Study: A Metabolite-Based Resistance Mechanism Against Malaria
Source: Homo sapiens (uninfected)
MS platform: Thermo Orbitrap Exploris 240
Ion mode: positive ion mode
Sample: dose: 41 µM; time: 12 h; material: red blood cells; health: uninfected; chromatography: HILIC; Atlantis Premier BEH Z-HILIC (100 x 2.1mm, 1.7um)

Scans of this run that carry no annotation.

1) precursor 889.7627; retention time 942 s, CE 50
<pre>
533.039,100
654.362,75
686.311,82
</pre>

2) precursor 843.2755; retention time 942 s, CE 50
<pre>
412.217,48
481.901,51
654.360,100
749.441,58
767.438,79
</pre>

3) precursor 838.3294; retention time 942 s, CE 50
<pre>
110.071,100
120.081,34
129.103,39
784.856,18
</pre>

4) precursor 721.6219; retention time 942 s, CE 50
<pre>
822.384,100
862.225,77
1075.071,81
1202.914,80
1847.920,88
5258.583,98
</pre>

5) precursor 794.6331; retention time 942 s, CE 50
<pre>
84.081,69
86.096,76
106.104,55
110.071,100
165.192,59
702.336,69
</pre>

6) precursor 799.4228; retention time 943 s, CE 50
<pre>
564.275,32
633.341,36
654.363,100
684.367,38
688.924,36
767.446,94
</pre>

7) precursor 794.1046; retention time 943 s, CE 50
<pre>
84.081,100
86.096,86
110.071,80
628.293,81
</pre>

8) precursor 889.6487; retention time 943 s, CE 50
<pre>
728.028,91
773.444,100
878.803,90
883.635,99
</pre>

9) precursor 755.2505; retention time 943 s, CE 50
<pre>
108.003,82
149.126,77
285.200,75
526.756,98
567.416,100
</pre>

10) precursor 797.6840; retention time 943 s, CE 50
<pre>
400.165,43
453.211,31
479.276,30
524.252,47
542.300,30
553.311,52
592.324,39
627.316,32
654.363,99
655.360,62
693.397,36
749.444,42
767.450,100
768.450,71
</pre>

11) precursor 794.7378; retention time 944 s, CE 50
<pre>
84.081,60
110.071,100
148.145,53
352.159,48
414.708,50
</pre>

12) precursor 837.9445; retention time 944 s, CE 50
<pre>
110.071,100
383.970,38
532.852,37
548.697,37
</pre>

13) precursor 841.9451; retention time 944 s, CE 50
<pre>
400.161,30
445.207,32
467.189,42
497.216,33
538.224,31
553.312,50
637.335,42
654.358,100
655.353,36
767.438,79
768.447,49
772.923,29
808.430,35
820.471,41
</pre>

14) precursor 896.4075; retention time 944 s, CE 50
<pre>
767.443,100
777.418,50
835.822,53
846.482,54
866.519,56
877.458,61
</pre>

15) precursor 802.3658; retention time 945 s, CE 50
<pre>
489.556,100
</pre>

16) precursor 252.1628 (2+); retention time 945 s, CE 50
<pre>
58.065,13
67.054,7
84.081,100
100.076,30
117.093,8
117.102,37
125.326,10
129.102,14
169.097,18
183.150,11
228.171,8
228.427,12
375.224,17
416.897,8
</pre>

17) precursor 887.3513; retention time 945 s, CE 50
<pre>
411.155,73
417.214,72
435.329,71
460.659,77
461.848,71
472.258,73
492.972,77
506.937,71
548.477,79
564.234,81
567.953,100
676.836,88
808.187,88
810.516,71
</pre>

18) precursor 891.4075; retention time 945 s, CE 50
<pre>
467.190,49
524.247,40
553.312,44
637.335,34
654.356,95
655.358,31
693.390,33
749.440,43
767.445,100
768.440,54
773.433,29
813.424,46
820.479,32
866.515,40
</pre>

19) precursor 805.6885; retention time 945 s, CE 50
<pre>
694.302,100
</pre>

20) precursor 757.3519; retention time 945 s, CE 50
<pre>
467.190,31
513.267,25
600.284,29
621.344,42
637.332,46
654.360,100
655.368,32
656.367,36
693.380,35
</pre>

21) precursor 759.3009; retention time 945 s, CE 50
<pre>
602.316,98
621.726,96
671.365,100
</pre>

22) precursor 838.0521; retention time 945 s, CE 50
<pre>
110.072,100
129.103,36
213.989,25
314.859,34
830.970,36
</pre>

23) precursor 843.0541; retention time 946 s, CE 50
<pre>
553.311,53
654.359,73
718.375,61
767.446,100
</pre>

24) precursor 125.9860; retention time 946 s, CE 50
<pre>
84.960,49
104.868,34
108.045,100
</pre>

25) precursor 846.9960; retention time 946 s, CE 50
<pre>
476.262,63
683.348,72
767.441,83
768.433,100
</pre>

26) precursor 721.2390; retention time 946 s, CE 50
<pre>
602.300,100
</pre>

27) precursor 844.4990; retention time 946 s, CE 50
<pre>
553.311,56
767.449,100
833.812,75
</pre>

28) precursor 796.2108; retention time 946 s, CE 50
<pre>
796.370,100
1678.187,75
1749.885,77
1989.639,79
4365.839,88
</pre>

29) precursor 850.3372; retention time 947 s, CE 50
<pre>
767.449,86
810.949,96
841.994,100
850.339,78
</pre>

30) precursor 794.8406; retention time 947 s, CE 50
<pre>
110.072,100
112.790,57
228.416,45
787.354,46
</pre>

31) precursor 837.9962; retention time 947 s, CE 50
<pre>
94.884,36
110.072,100
117.075,30
120.082,30
129.102,36
278.160,36
329.716,31
361.045,35
362.155,30
467.299,30
484.977,31
620.017,37
797.320,38
</pre>

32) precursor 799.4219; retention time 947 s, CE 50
<pre>
414.023,38
553.312,56
654.356,100
716.346,38
767.437,84
772.412,57
772.915,44
</pre>

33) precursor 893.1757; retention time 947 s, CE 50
<pre>
472.714,42
524.247,38
654.357,65
767.445,100
</pre>

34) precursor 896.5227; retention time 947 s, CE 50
<pre>
517.608,81
654.359,100
</pre>

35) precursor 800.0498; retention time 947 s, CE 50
<pre>
410.944,77
447.848,71
564.716,61
654.346,70
671.880,85
767.447,100
772.439,79
</pre>

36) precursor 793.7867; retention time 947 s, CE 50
<pre>
423.420,82
436.954,76
472.422,97
507.457,71
511.879,81
555.361,70
569.687,77
574.055,70
594.077,92
621.497,84
628.286,78
727.495,77
727.960,100
780.388,73
</pre>

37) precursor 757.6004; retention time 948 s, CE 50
<pre>
401.165,29
449.250,39
497.216,38
538.225,31
553.309,48
617.337,32
636.846,37
653.347,36
654.358,100
655.355,41
706.403,34
727.412,30
749.439,34
</pre>

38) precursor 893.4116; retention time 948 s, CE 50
<pre>
553.302,44
554.300,51
637.315,57
654.360,100
740.336,47
767.437,62
820.480,52
829.439,53
</pre>

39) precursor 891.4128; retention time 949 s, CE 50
<pre>
467.189,36
538.229,27
553.311,49
621.345,42
637.345,37
654.358,98
655.362,47
656.364,26
767.442,100
768.447,42
769.446,27
772.428,27
820.489,35
866.507,28
</pre>

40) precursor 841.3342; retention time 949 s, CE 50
<pre>
467.190,37
538.229,35
553.310,48
637.329,35
654.356,100
655.365,33
693.381,31
749.442,26
750.421,26
767.439,84
768.451,40
772.431,30
813.417,26
820.484,33
</pre>

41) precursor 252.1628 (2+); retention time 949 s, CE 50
<pre>
56.049,7
58.065,7
60.081,7
67.054,6
84.044,12
84.081,100
85.065,7
100.076,26
117.102,31
129.102,7
169.097,12
228.171,8
252.164,6
375.224,12
</pre>

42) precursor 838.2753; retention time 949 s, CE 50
<pre>
473.146,100
</pre>

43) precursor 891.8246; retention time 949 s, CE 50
<pre>
654.348,100
655.362,57
750.424,58
813.436,50
844.447,49
</pre>

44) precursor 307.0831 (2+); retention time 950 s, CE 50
<pre>
72.523,10
73.689,12
84.044,100
108.999,9
130.050,49
140.016,12
155.841,11
177.033,11
231.044,21
299.834,11
413.175,10
</pre>

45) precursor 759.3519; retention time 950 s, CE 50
<pre>
654.360,100
</pre>

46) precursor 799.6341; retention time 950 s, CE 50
<pre>
400.163,47
526.405,60
636.848,60
654.374,88
656.379,54
767.448,100
772.941,70
797.209,82
</pre>

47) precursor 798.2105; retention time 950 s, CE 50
<pre>
767.436,100
</pre>

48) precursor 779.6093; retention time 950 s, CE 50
<pre>
739.519,100
</pre>

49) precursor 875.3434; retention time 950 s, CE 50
<pre>
93.045,16
110.071,100
120.081,31
129.102,29
</pre>

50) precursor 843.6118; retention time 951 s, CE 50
<pre>
467.192,45
538.230,37
553.313,48
622.338,33
654.362,100
655.353,32
707.394,35
709.032,36
767.449,90
772.933,38
773.422,50
775.412,50
</pre>

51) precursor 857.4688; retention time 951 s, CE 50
<pre>
444.205,77
453.332,69
857.464,100
</pre>

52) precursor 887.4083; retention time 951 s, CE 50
<pre>
110.071,100
120.081,37
129.103,28
243.230,20
</pre>

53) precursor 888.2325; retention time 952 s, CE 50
<pre>
110.071,100
120.080,41
129.102,29
182.236,20
</pre>

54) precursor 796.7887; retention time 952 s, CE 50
<pre>
466.278,32
467.189,38
524.247,31
553.311,37
566.307,24
637.323,29
654.358,100
655.367,36
656.363,37
749.446,32
767.447,100
768.450,34
772.426,47
794.436,25
</pre>

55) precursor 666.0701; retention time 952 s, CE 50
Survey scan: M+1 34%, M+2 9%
<pre>
86.097,80
100.925,62
117.028,49
142.949,100
166.020,70
172.959,65
187.972,58
208.887,69
289.018,63
</pre>

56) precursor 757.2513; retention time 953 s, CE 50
<pre>
441.198,24
453.206,24
467.185,46
484.285,23
553.312,51
607.342,28
622.344,40
636.839,30
637.352,25
654.360,100
655.366,38
656.886,24
727.902,24
757.253,33
</pre>

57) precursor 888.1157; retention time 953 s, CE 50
<pre>
1161.312,80
2080.008,100
</pre>

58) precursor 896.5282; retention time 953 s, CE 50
<pre>
514.175,77
654.356,100
767.449,71
844.939,76
</pre>

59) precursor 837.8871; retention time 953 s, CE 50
<pre>
110.071,100
120.081,39
129.103,42
338.118,32
407.151,30
719.636,32
</pre>

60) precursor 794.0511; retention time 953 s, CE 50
<pre>
84.081,56
110.071,100
197.502,53
777.799,56
</pre>

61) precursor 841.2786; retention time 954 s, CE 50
<pre>
467.189,26
538.229,29
553.313,47
637.332,26
654.357,100
655.362,37
693.389,24
749.440,34
750.438,24
767.442,98
768.446,41
772.432,33
813.427,24
820.487,26
</pre>

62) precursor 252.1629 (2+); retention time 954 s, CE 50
<pre>
56.049,8
67.054,13
76.290,7
82.370,7
84.081,100
85.065,10
100.075,33
102.055,12
117.102,38
129.103,10
169.097,16
193.350,7
228.433,11
375.225,18
</pre>

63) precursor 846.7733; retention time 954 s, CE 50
<pre>
444.566,55
525.023,58
654.355,100
767.447,74
824.439,74
844.653,87
</pre>

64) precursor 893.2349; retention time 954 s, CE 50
<pre>
524.247,53
528.246,49
537.269,57
637.325,54
654.362,99
706.397,58
767.449,100
768.447,58
772.416,80
890.113,53
</pre>

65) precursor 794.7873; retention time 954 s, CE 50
<pre>
84.081,63
86.096,60
110.072,100
120.080,44
</pre>

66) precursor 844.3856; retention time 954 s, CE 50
<pre>
742.094,65
767.453,100
835.333,61
838.053,91
</pre>

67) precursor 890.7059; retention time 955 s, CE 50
<pre>
400.164,32
441.194,27
467.188,26
553.312,43
637.336,28
654.357,100
655.354,37
656.369,27
749.441,37
767.443,86
768.449,36
772.431,26
820.473,41
866.509,40
</pre>

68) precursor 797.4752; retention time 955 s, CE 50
<pre>
453.223,24
466.277,34
467.187,35
497.213,34
524.245,32
538.223,34
553.310,52
637.323,32
654.355,100
655.362,32
749.445,26
767.443,97
768.435,36
772.430,30
</pre>

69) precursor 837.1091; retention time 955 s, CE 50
<pre>
105.882,15
110.071,100
120.081,33
129.103,32
</pre>

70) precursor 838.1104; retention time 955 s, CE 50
<pre>
110.072,100
120.081,40
129.103,52
545.501,29
</pre>

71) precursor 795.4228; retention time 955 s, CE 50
<pre>
84.081,76
110.072,100
129.102,56
428.967,43
</pre>

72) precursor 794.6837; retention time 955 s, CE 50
<pre>
84.081,54
86.097,42
86.999,37
110.071,100
746.030,43
</pre>

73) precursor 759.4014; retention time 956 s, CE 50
<pre>
417.212,92
530.788,53
554.312,55
654.361,100
749.449,64
</pre>

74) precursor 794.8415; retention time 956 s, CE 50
<pre>
110.071,100
176.598,49
332.550,47
648.355,54
</pre>

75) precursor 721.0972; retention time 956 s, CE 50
<pre>
455.124,100
</pre>

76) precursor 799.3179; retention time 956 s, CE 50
<pre>
553.308,68
654.348,100
767.446,99
</pre>

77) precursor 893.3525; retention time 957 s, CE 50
<pre>
553.302,38
654.348,76
655.382,39
767.444,100
772.931,41
796.436,36
871.475,39
891.484,36
</pre>

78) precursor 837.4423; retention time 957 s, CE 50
<pre>
110.071,100
129.102,39
187.112,27
398.049,24
</pre>

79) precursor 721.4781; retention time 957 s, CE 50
<pre>
553.686,68
609.819,52
717.770,100
</pre>

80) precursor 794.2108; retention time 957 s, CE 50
<pre>
84.081,64
110.071,100
129.103,70
253.269,60
414.163,55
788.643,66
</pre>

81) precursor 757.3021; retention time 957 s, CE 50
<pre>
405.227,21
463.759,20
467.188,42
524.260,20
528.244,32
553.310,33
554.301,38
582.287,24
607.353,21
654.359,100
655.358,33
693.387,38
708.356,22
750.434,29
</pre>

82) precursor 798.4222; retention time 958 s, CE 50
<pre>
451.265,100
697.933,98
</pre>

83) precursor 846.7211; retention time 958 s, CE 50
<pre>
767.441,97
841.158,100
</pre>

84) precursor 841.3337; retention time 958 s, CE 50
<pre>
466.276,26
467.189,32
538.229,25
553.309,41
637.334,31
654.357,88
655.359,44
749.437,26
750.434,24
767.441,100
768.446,45
772.420,34
772.930,26
820.476,24
</pre>

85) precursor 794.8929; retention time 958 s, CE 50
<pre>
84.081,51
110.072,100
181.298,58
186.470,41
225.262,51
228.416,49
</pre>

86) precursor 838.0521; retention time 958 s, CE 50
<pre>
110.072,100
120.081,66
129.102,64
244.908,28
302.356,36
459.503,42
571.427,31
</pre>

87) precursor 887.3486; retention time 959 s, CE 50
<pre>
110.071,100
120.081,38
129.102,34
248.259,17
</pre>

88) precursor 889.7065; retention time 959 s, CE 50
<pre>
654.360,100
</pre>

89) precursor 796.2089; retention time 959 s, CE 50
<pre>
563.463,100
</pre>

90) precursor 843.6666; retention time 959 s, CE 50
<pre>
445.214,38
482.131,33
553.305,54
562.300,34
607.362,37
649.355,35
654.365,100
693.382,37
767.440,73
768.436,48
772.429,56
843.660,40
</pre>

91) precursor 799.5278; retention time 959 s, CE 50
<pre>
479.847,57
615.327,68
654.359,100
767.438,63
768.442,78
</pre>
